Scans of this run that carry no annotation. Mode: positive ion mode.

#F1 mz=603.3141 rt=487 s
strong (>30%): 603.3132
medium (5-30%): 119.0912 165.0564 176.0882 184.0794 249.1572 266.2470 270.2874 279.2329 289.1380 301.1479 306.1288 349.2834 363.2779

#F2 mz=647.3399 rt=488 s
strong (>30%): 184.0750 647.3417
medium (5-30%): 138.0604 293.1472 293.2026 322.2474 335.2507 339.2663 377.2679 432.7307 464.2826 467.3458 527.3747 626.4561

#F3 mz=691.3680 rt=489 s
strong (>30%): 184.0760 335.2520 691.3604
medium (5-30%): 182.0194 194.8142 206.1442 289.0672 299.1059 336.2485 337.1451 337.2276 341.1779 377.2713 403.2784

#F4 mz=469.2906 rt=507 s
strong (>30%): 343.2229 469.2915
medium (5-30%): 140.0722 344.2288 345.2294
weak (<5%): 96.0829 127.1221 168.1015 181.0551 209.0280 233.1487 295.1549 343.0955 345.2725

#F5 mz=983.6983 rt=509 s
strong (>30%): 469.2920 470.2933 537.3937
medium (5-30%): 469.3532 471.2997 538.3996
weak (<5%): 184.0769 339.1200 373.2100 439.3141 447.1693 457.3360 467.3047 539.3928

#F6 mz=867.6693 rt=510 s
strong (>30%): 537.3917 538.3967
medium (5-30%): 164.9415 173.8717 184.0778 185.0807 288.8239 406.7748 487.1514 538.4501 539.3921 539.4482 540.3938 607.2514

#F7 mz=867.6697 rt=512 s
strong (>30%): 537.3913 538.3973
medium (5-30%): 84.8861 184.0726 204.1000 227.1270 229.1355 350.2656 353.1609 440.3432 455.3200 500.6602 539.3901 540.3864

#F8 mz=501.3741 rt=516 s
strong (>30%): 501.3750
medium (5-30%): 99.0871 125.0783 164.9212 172.9870 175.1532 179.1081 237.1085 255.0446 287.2755 323.1689 361.2805 419.1519 469.2909

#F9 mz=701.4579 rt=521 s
strong (>30%): 184.0766 701.4557
medium (5-30%): 185.0779 348.2564 377.3038 379.2711
weak (<5%): 91.0708 139.0757 184.0361 279.1263 336.2222 345.1132 361.2761 389.2283

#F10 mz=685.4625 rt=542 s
strong (>30%): 685.4636
medium (5-30%): 107.0954 121.1082 167.1004 243.1609 273.1116 283.1828 317.2093 323.2471 335.2220 429.1402 505.2028 533.3162 683.4432

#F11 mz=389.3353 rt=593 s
strong (>30%): 149.0266
medium (5-30%): 91.0651 93.0810 101.0713 111.0873 111.1230 121.0315 122.0395 131.0901 150.0323 177.0123 203.1439 237.1416 387.1969

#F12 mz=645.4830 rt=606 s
strong (>30%): 645.4818
medium (5-30%): 107.0482 124.0904 179.1586 202.0324 202.1878 273.2005 335.1997 335.2252 403.7216 409.2563 446.2531 556.3105 643.5604

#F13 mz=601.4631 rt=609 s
strong (>30%): 601.4627
medium (5-30%): 151.1168 185.8937 242.8452 269.1060 295.1486 306.8948 325.1553 326.1238 339.1421 343.1329 386.7651 563.3660 599.4200

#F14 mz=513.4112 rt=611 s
strong (>30%): 513.4093
medium (5-30%): 85.1115 109.1042 162.0441 162.9157 199.0233 266.2502 283.2766 299.1987 315.1148 342.7571 345.1201 409.0913 444.2313

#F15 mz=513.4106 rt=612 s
strong (>30%): 513.4105
medium (5-30%): 88.0875 95.0917 136.0244 170.0505 256.1600 276.9955 339.2627 387.7077 394.2481 425.3524 471.1266 508.7034 511.3738

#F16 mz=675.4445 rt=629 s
strong (>30%): 177.1264 194.1905 206.1385 221.0097 229.1435 287.1810 293.6988 429.2923 453.1369 473.3815 508.5060 665.8293 673.4957 675.4468

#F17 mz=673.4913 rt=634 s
strong (>30%): 673.4941
medium (5-30%): 84.9536 334.2746 335.2529 337.2321 337.2577 339.1587 344.7607 503.2817 652.4249 662.1946 665.5135 669.4321 671.4730

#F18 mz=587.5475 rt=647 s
strong (>30%): 587.5441
medium (5-30%): 107.9945 109.1065 205.2126 226.1312 242.8457 281.1036 284.2887 301.9427 315.1545 323.1481 403.2874 425.2796 585.4701

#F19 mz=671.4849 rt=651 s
strong (>30%): 671.4866
medium (5-30%): 87.0499 162.0521 203.1335 207.1506 246.9487 247.0892 317.9769 339.2901 390.1627 399.1822 399.2410 427.2701 627.5883

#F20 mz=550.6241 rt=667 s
strong (>30%): 313.1808 550.6255
medium (5-30%): 90.9951 158.0235 198.8637 241.1383 242.2756 279.1335 333.1868 375.2223 423.2030 489.4843 501.4145 515.1442

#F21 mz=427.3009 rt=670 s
strong (>30%): 427.3016
medium (5-30%): 95.0939 121.0667 137.0393 161.1446 165.0998 171.1278 181.0847 226.9534 249.2649 291.1527 291.2341 321.0459 363.3169

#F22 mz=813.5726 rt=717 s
strong (>30%): 535.2733 813.5712
medium (5-30%): 87.0502 107.9701 117.1004 131.0388 177.1222 200.1238 216.9635 292.1187 302.0198 534.2727 536.2734 537.2798

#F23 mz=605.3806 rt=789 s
strong (>30%): 537.3920 538.3977
medium (5-30%): 87.0516 199.0011 216.9253 226.9477 282.3174 346.7881 533.4183 539.3929 540.3965 574.3180 603.4036 603.4910

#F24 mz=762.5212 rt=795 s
strong (>30%): 247.1172
medium (5-30%): 133.1099 184.0796 248.1217 248.1585 290.7291 367.3168 462.3146 464.7626 537.3920 538.3948 619.5979 620.6089 760.5947

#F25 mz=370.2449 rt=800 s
strong (>30%): 124.0923 368.4222
medium (5-30%): 125.0807 125.0970 148.0874 162.9538 230.1399 268.2686 268.3073 271.1674 313.1792 314.1722 325.3199 368.4561

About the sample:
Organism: Mus musculus
MS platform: maXis
Sample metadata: extract: methanol-water (1:1); method: extraction methanol-water (1:1); C18 positive ESI; sex: female; genotype: germ free; health: healthy
Dataset: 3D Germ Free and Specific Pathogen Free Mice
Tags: mouse
Repository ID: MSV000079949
